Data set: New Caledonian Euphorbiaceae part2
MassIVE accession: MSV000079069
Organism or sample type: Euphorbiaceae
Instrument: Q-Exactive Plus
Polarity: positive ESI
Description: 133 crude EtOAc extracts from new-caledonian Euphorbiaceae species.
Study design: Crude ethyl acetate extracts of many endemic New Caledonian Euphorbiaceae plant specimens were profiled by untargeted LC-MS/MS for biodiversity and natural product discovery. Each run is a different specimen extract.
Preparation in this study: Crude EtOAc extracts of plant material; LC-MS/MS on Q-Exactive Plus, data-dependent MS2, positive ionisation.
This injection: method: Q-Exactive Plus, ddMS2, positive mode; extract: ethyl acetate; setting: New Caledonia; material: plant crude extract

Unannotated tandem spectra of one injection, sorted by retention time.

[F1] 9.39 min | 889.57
```text
x=460.2193 y=9
x=476.2102 y=9
x=477.2187 y=8
x=485.2329 y=18
x=486.2391 y=23
x=503.2438 y=22
x=504.2475 y=34
x=505.2536 y=8
x=515.2431 y=22
x=516.2478 y=33
x=517.2509 y=9
x=521.2599 y=6
x=522.2630 y=11
x=531.2392 y=53
x=532.2424 y=100
x=533.2455 y=30
x=542.2263 y=8
x=549.2475 y=19
x=550.2532 y=28
x=551.2576 y=11
x=559.2336 y=27
x=560.2372 y=48
x=561.2405 y=16
x=591.2597 y=16
x=592.2633 y=32
x=593.2656 y=11
x=609.2682 y=9
x=610.2736 y=13
```

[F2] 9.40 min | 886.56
```text
x=69.0705 y=3
x=420.2311 y=3
x=459.2167 y=7
x=475.2108 y=11
x=477.2246 y=5
x=484.2262 y=3
x=485.2339 y=22
x=486.2033 y=6
x=492.2552 y=3
x=502.2368 y=4
x=503.2445 y=38
x=504.2527 y=4
x=513.2291 y=5
x=515.2445 y=32
x=521.2601 y=11
x=531.2395 y=100
x=536.2404 y=3
x=541.2233 y=8
x=547.2337 y=13
x=548.2407 y=11
x=549.2498 y=26
x=550.2571 y=4
x=559.2343 y=51
x=579.2608 y=4
x=591.2606 y=32
x=607.2556 y=3
x=608.2621 y=4
x=609.2708 y=12
```

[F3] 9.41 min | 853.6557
```text
x=81.0705 y=3
x=95.0859 y=2
x=165.0906 y=2
x=193.0863 y=4
x=233.1536 y=8
x=277.1435 y=18
x=278.1468 y=2
x=315.1955 y=4
x=317.2109 y=5
x=329.2113 y=6
x=331.2278 y=5
x=347.2218 y=10
x=373.2005 y=2
x=375.2161 y=4
x=391.2494 y=3
x=427.2848 y=8
x=429.2633 y=2
x=445.2945 y=3
x=561.3940 y=2
x=579.4050 y=17
x=580.4088 y=5
x=597.4153 y=100
x=598.4184 y=25
x=615.4260 y=7
```

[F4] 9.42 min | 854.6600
```text
x=81.0702 y=4
x=95.0859 y=3
x=165.0910 y=4
x=193.0859 y=6
x=233.1532 y=12
x=277.1430 y=24
x=278.1467 y=6
x=315.1950 y=4
x=317.2111 y=7
x=329.2111 y=7
x=331.2274 y=8
x=333.2048 y=3
x=347.2213 y=12
x=348.2248 y=3
x=375.2169 y=4
x=391.2492 y=4
x=427.2837 y=9
x=428.2888 y=4
x=429.2608 y=4
x=445.2932 y=3
x=579.4035 y=18
x=580.4070 y=12
x=581.4157 y=4
x=597.4145 y=100
x=598.4178 y=69
x=599.4214 y=11
x=615.4250 y=7
x=616.4270 y=7
```

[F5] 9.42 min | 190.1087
```text
x=66.0344 y=15
x=67.0296 y=21
x=68.0498 y=7
x=80.0500 y=24
x=81.0450 y=11
x=83.0605 y=8
x=95.0605 y=10
x=95.0855 y=8
x=107.0606 y=42
x=108.0555 y=17
x=109.0763 y=10
x=110.0713 y=13
x=111.0793 y=11
x=122.0716 y=18
x=123.0660 y=7
x=124.0866 y=8
x=132.0548 y=7
x=134.0707 y=7
x=136.0868 y=8
x=147.0656 y=8
x=148.0867 y=65
x=149.0819 y=100
x=150.0892 y=37
x=150.1020 y=8
x=163.0976 y=24
x=167.0056 y=8
x=173.0820 y=20
x=190.1080 y=67
```

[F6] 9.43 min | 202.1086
```text
x=68.0501 y=3
x=79.0296 y=4
x=93.0452 y=6
x=95.0607 y=2
x=119.0605 y=3
x=120.0558 y=17
x=121.0640 y=5
x=134.0715 y=5
x=161.0821 y=100
x=162.0881 y=5
x=175.0975 y=4
x=179.0928 y=5
x=202.1086 y=16
```

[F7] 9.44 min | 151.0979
```text
x=56.0503 y=3
x=58.0659 y=3
x=59.0610 y=3
x=67.0297 y=7
x=68.0331 y=3
x=68.0501 y=10
x=69.0454 y=9
x=70.0658 y=3
x=81.0452 y=3
x=82.0657 y=5
x=83.0609 y=9
x=84.0562 y=8
x=85.0766 y=2
x=93.0451 y=3
x=94.0655 y=3
x=95.0608 y=4
x=97.0765 y=5
x=107.0608 y=3
x=109.0764 y=16
x=110.0716 y=47
x=111.0795 y=74
x=112.0826 y=3
x=122.0715 y=5
x=123.0920 y=3
x=124.0871 y=17
x=134.0713 y=11
x=135.0918 y=7
x=151.0977 y=100
```

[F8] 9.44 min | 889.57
```text
x=460.2199 y=8
x=476.2111 y=10
x=485.2330 y=18
x=486.2395 y=22
x=503.2437 y=22
x=504.2477 y=35
x=505.2527 y=10
x=514.2324 y=6
x=515.2438 y=20
x=516.2473 y=35
x=517.2516 y=10
x=521.2597 y=8
x=522.2620 y=12
x=531.2393 y=55
x=532.2423 y=100
x=533.2457 y=29
x=542.2267 y=9
x=549.2478 y=18
x=550.2529 y=26
x=551.2564 y=12
x=559.2338 y=28
x=560.2371 y=53
x=561.2403 y=17
x=591.2596 y=15
x=592.2634 y=30
x=593.2670 y=12
x=609.2698 y=8
x=610.2740 y=14
```

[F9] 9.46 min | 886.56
```text
x=69.0704 y=3
x=459.2160 y=6
x=475.2090 y=11
x=477.2252 y=5
x=484.2268 y=3
x=485.2332 y=22
x=486.2014 y=5
x=501.2287 y=4
x=502.2359 y=5
x=503.2439 y=43
x=504.2520 y=4
x=513.2283 y=5
x=515.2439 y=32
x=521.2591 y=12
x=531.2388 y=100
x=536.2395 y=4
x=541.2227 y=8
x=547.2332 y=16
x=548.2392 y=11
x=549.2493 y=25
x=550.2569 y=5
x=559.2336 y=52
x=577.2443 y=3
x=579.2603 y=5
x=591.2598 y=31
x=607.2546 y=5
x=608.2611 y=4
x=609.2700 y=13
```

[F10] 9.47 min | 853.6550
```text
x=81.0705 y=3
x=95.0860 y=2
x=233.1534 y=3
x=263.1277 y=3
x=277.1428 y=8
x=315.1953 y=3
x=317.2111 y=4
x=329.2107 y=5
x=331.2272 y=3
x=347.2213 y=9
x=361.2000 y=3
x=373.1999 y=3
x=375.2162 y=10
x=391.2466 y=4
x=413.2685 y=11
x=414.2728 y=2
x=427.2847 y=6
x=429.2621 y=2
x=431.2794 y=2
x=445.2924 y=3
x=561.3929 y=3
x=579.4044 y=18
x=580.4086 y=5
x=597.4145 y=100
x=598.4178 y=26
x=615.4243 y=8
```

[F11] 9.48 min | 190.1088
```text
x=66.0345 y=14
x=67.0297 y=19
x=80.0499 y=31
x=81.0453 y=10
x=83.0606 y=8
x=95.0609 y=11
x=97.0762 y=7
x=107.0607 y=51
x=108.0561 y=23
x=109.0762 y=13
x=110.0715 y=18
x=111.0795 y=11
x=121.0761 y=10
x=122.0715 y=20
x=123.0663 y=6
x=124.0873 y=9
x=133.1011 y=8
x=136.0865 y=9
x=147.0662 y=10
x=148.0868 y=79
x=149.0820 y=100
x=150.0903 y=41
x=150.1020 y=7
x=162.1019 y=6
x=163.0977 y=25
x=167.0061 y=7
x=173.0822 y=23
x=190.1082 y=74
```

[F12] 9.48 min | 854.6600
```text
x=67.0547 y=5
x=81.0703 y=5
x=165.0906 y=5
x=233.1530 y=8
x=277.1431 y=25
x=278.1457 y=4
x=315.1948 y=5
x=317.2103 y=9
x=329.2109 y=8
x=331.2255 y=6
x=345.2047 y=4
x=347.2213 y=10
x=373.2004 y=7
x=375.2166 y=12
x=395.2600 y=4
x=413.2683 y=28
x=414.2718 y=12
x=427.2850 y=5
x=431.2774 y=5
x=561.3948 y=4
x=579.4044 y=23
x=580.4068 y=15
x=581.4141 y=4
x=597.4144 y=100
x=598.4180 y=65
x=599.4202 y=9
x=615.4263 y=7
x=616.4296 y=5
```

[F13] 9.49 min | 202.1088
```text
x=68.0501 y=3
x=79.0295 y=6
x=93.0451 y=6
x=95.0608 y=3
x=102.0916 y=3
x=114.9563 y=2
x=119.0607 y=3
x=120.0558 y=18
x=121.0640 y=5
x=134.0712 y=6
x=145.1010 y=3
x=161.0821 y=100
x=162.0888 y=6
x=175.0981 y=5
x=179.0925 y=7
x=202.1086 y=20
```

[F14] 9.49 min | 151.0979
```text
x=56.0502 y=3
x=58.0659 y=3
x=67.0297 y=9
x=68.0331 y=4
x=68.0501 y=10
x=69.0453 y=11
x=70.0657 y=2
x=81.0453 y=3
x=82.0656 y=5
x=83.0609 y=9
x=84.0561 y=7
x=93.0452 y=3
x=94.0654 y=3
x=95.0607 y=5
x=97.0764 y=5
x=107.0608 y=3
x=108.0564 y=2
x=109.0766 y=16
x=110.0716 y=49
x=111.0794 y=73
x=112.0828 y=3
x=122.0714 y=4
x=123.0918 y=3
x=124.0871 y=16
x=133.0761 y=2
x=134.0712 y=11
x=135.0917 y=6
x=151.0977 y=100
```

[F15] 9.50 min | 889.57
```text
x=460.2199 y=8
x=476.2099 y=10
x=477.2266 y=6
x=485.2328 y=17
x=486.2389 y=28
x=487.2383 y=6
x=503.2433 y=23
x=504.2473 y=34
x=505.2526 y=11
x=515.2430 y=22
x=516.2473 y=36
x=517.2513 y=8
x=522.2636 y=13
x=531.2390 y=57
x=532.2421 y=100
x=533.2451 y=32
x=542.2264 y=9
x=549.2466 y=20
x=550.2523 y=27
x=551.2564 y=11
x=559.2335 y=27
x=560.2369 y=52
x=561.2403 y=17
x=591.2593 y=16
x=592.2631 y=31
x=593.2665 y=10
x=609.2690 y=10
x=610.2725 y=15
```

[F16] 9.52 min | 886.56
```text
x=69.0704 y=3
x=459.2163 y=7
x=475.2092 y=10
x=477.2263 y=6
x=484.2254 y=3
x=485.2332 y=21
x=486.2020 y=5
x=492.2552 y=3
x=501.2279 y=4
x=502.2361 y=5
x=503.2439 y=41
x=504.2537 y=4
x=513.2282 y=5
x=515.2440 y=32
x=521.2595 y=12
x=531.2388 y=100
x=536.2399 y=4
x=541.2231 y=9
x=547.2333 y=18
x=548.2399 y=12
x=549.2491 y=25
x=550.2566 y=4
x=559.2336 y=50
x=579.2601 y=6
x=591.2598 y=32
x=607.2537 y=6
x=608.2619 y=4
x=609.2700 y=12
```

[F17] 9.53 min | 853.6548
```text
x=67.0547 y=3
x=81.0703 y=4
x=95.0859 y=3
x=221.1170 y=4
x=263.1279 y=9
x=277.1428 y=8
x=315.1955 y=3
x=317.2097 y=4
x=329.2101 y=4
x=331.2272 y=3
x=333.2066 y=3
x=345.2052 y=6
x=347.2218 y=9
x=361.2019 y=5
x=373.1997 y=10
x=375.2161 y=25
x=376.2213 y=3
x=391.2490 y=3
x=395.2560 y=4
x=413.2683 y=43
x=414.2711 y=7
x=431.2785 y=10
x=561.3942 y=4
x=579.4036 y=24
x=580.4086 y=7
x=597.4143 y=100
x=598.4175 y=27
x=615.4272 y=5
```

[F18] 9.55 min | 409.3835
```text
x=55.0549 y=9
x=57.0706 y=11
x=67.0548 y=8
x=69.0705 y=21
x=81.0704 y=83
x=83.0860 y=34
x=93.0702 y=10
x=95.0859 y=100
x=97.1015 y=9
x=105.0703 y=6
x=107.0859 y=20
x=109.1014 y=40
x=119.0857 y=10
x=121.1013 y=23
x=123.1169 y=30
x=133.1012 y=11
x=135.1169 y=24
x=137.1325 y=77
x=147.1169 y=9
x=149.1324 y=19
x=159.1167 y=6
x=161.1322 y=11
x=163.1482 y=11
x=175.1480 y=8
x=189.1637 y=9
x=203.1796 y=9
x=215.1787 y=8
x=229.1954 y=6
```

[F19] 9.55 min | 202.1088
```text
x=68.0500 y=2
x=79.0295 y=5
x=93.0450 y=5
x=95.0606 y=3
x=102.0918 y=3
x=107.0605 y=2
x=114.9562 y=2
x=119.0605 y=3
x=120.0558 y=16
x=121.0642 y=4
x=134.0712 y=5
x=145.1009 y=2
x=161.0821 y=100
x=162.0891 y=7
x=175.0978 y=5
x=179.0927 y=6
x=202.1087 y=21
```

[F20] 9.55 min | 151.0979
```text
x=56.0502 y=3
x=58.0658 y=3
x=67.0297 y=10
x=68.0331 y=4
x=68.0501 y=10
x=69.0453 y=12
x=70.0657 y=2
x=81.0452 y=3
x=82.0656 y=5
x=83.0608 y=9
x=84.0562 y=6
x=85.0765 y=2
x=93.0451 y=4
x=94.0654 y=3
x=95.0608 y=5
x=97.0764 y=5
x=107.0604 y=3
x=109.0765 y=16
x=110.0715 y=49
x=111.0558 y=2
x=111.0794 y=73
x=112.0824 y=3
x=122.0715 y=5
x=123.0918 y=4
x=124.0870 y=18
x=134.0712 y=12
x=135.0917 y=5
x=151.0977 y=100
```

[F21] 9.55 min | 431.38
```text
x=57.0706 y=11
x=69.0705 y=3
x=71.0861 y=7
x=81.0704 y=3
x=83.0859 y=3
x=85.1016 y=4
x=95.0859 y=3
x=109.1014 y=2
x=136.0883 y=3
x=149.0961 y=4
x=150.0993 y=2
x=151.0753 y=2
x=163.1117 y=4
x=164.0832 y=35
x=164.1139 y=3
x=165.0909 y=100
x=166.0943 y=28
x=167.0702 y=7
x=167.0963 y=3
x=177.0909 y=5
x=178.0944 y=3
x=191.1065 y=4
x=192.1098 y=3
x=205.1222 y=11
x=206.1257 y=5
x=431.3844 y=4
```

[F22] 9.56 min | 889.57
```text
x=460.2191 y=8
x=476.2110 y=9
x=477.2149 y=6
x=485.2329 y=18
x=486.2393 y=23
x=503.2441 y=20
x=504.2476 y=31
x=505.2521 y=10
x=515.2435 y=18
x=516.2471 y=33
x=517.2516 y=9
x=521.2608 y=8
x=522.2629 y=11
x=531.2390 y=55
x=532.2421 y=100
x=533.2455 y=27
x=542.2240 y=7
x=549.2467 y=20
x=550.2526 y=28
x=551.2578 y=10
x=559.2337 y=25
x=560.2371 y=49
x=561.2409 y=15
x=591.2599 y=15
x=592.2630 y=32
x=593.2652 y=12
x=609.2675 y=7
x=610.2747 y=13
```

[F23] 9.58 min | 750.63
```text
x=58.0658 y=2
x=74.0972 y=1
x=81.0704 y=1
x=85.0766 y=1
x=93.0705 y=1
x=95.0859 y=1
x=107.0857 y=1
x=109.1018 y=1
x=119.0860 y=1
x=121.1017 y=1
x=465.3563 y=2
x=564.2761 y=1
x=750.6313 y=100
```

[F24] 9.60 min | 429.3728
```text
x=57.0706 y=17
x=69.0704 y=5
x=71.0861 y=13
x=81.0704 y=5
x=83.0859 y=3
x=85.1016 y=6
x=95.0859 y=7
x=109.1010 y=5
x=137.0960 y=2
x=139.0752 y=2
x=149.0963 y=10
x=163.1115 y=14
x=164.0832 y=14
x=165.0909 y=100
x=166.0947 y=5
x=173.1326 y=2
x=175.1117 y=5
x=177.0909 y=12
x=177.1271 y=3
x=187.1116 y=3
x=189.1272 y=2
x=191.1069 y=11
x=201.1271 y=3
x=205.1223 y=12
x=219.1377 y=4
```

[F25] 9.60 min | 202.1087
```text
x=79.0295 y=5
x=93.0450 y=5
x=95.0607 y=2
x=102.0916 y=2
x=119.0606 y=3
x=120.0557 y=16
x=121.0641 y=4
x=134.0711 y=5
x=161.0821 y=100
x=162.0879 y=6
x=175.0974 y=4
x=179.0926 y=5
x=202.1087 y=17
```

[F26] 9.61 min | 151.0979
```text
x=56.0502 y=3
x=58.0659 y=2
x=59.0611 y=3
x=67.0297 y=10
x=68.0331 y=5
x=68.0501 y=10
x=69.0453 y=10
x=70.0656 y=3
x=81.0452 y=3
x=82.0656 y=5
x=83.0609 y=8
x=84.0561 y=7
x=85.0766 y=2
x=93.0451 y=3
x=94.0655 y=2
x=95.0607 y=5
x=97.0764 y=5
x=107.0605 y=3
x=109.0764 y=17
x=110.0716 y=48
x=111.0794 y=79
x=112.0825 y=2
x=122.0714 y=5
x=123.0919 y=4
x=124.0870 y=17
x=134.0712 y=11
x=135.0917 y=6
x=151.0976 y=100
```

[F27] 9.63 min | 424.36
```text
x=69.0704 y=19
x=81.0703 y=37
x=83.0861 y=17
x=93.0703 y=15
x=95.0859 y=76
x=107.0858 y=34
x=109.1015 y=100
x=110.1046 y=13
x=119.0857 y=21
x=121.1014 y=55
x=123.1170 y=30
x=133.1011 y=35
x=135.1168 y=32
x=137.1324 y=17
x=145.1012 y=14
x=147.1168 y=21
x=149.1325 y=22
x=159.1169 y=22
x=161.1328 y=17
x=173.1325 y=17
x=175.1483 y=16
x=177.1637 y=26
x=189.1638 y=17
x=191.1794 y=15
x=255.2104 y=21
x=256.2137 y=24
x=270.1929 y=16
x=424.3635 y=12
```

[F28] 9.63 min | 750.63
```text
x=74.0971 y=1
x=81.0706 y=1
x=85.0767 y=1
x=87.0924 y=1
x=95.0858 y=1
x=311.2955 y=1
x=465.3571 y=2
x=750.6321 y=100
```

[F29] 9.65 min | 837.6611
```text
x=81.0705 y=2
x=93.0709 y=2
x=95.0857 y=2
x=109.1011 y=2
x=112.0875 y=2
x=249.1483 y=3
x=263.1640 y=6
x=303.2304 y=3
x=315.2314 y=2
x=317.2480 y=2
x=333.2419 y=7
x=361.2368 y=8
x=377.2682 y=3
x=413.3050 y=7
x=415.2832 y=3
x=431.3148 y=2
x=547.4143 y=3
x=565.4249 y=11
x=566.4283 y=2
x=583.4353 y=100
x=584.4388 y=24
x=601.4462 y=8
x=602.4494 y=2
```

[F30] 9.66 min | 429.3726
```text
x=57.0706 y=18
x=69.0704 y=4
x=71.0861 y=14
x=81.0703 y=7
x=83.0859 y=4
x=85.1016 y=9
x=95.0859 y=7
x=97.1013 y=3
x=109.1013 y=4
x=135.0805 y=2
x=137.0958 y=2
x=149.0961 y=10
x=159.1168 y=3
x=163.1116 y=16
x=164.0832 y=9
x=165.0910 y=100
x=166.0942 y=6
x=175.1120 y=7
x=177.0910 y=14
x=177.1275 y=2
x=187.1118 y=3
x=189.1273 y=2
x=191.1065 y=13
x=201.1281 y=3
x=205.1223 y=13
x=219.1379 y=5
x=233.1532 y=3
x=311.2942 y=8
```
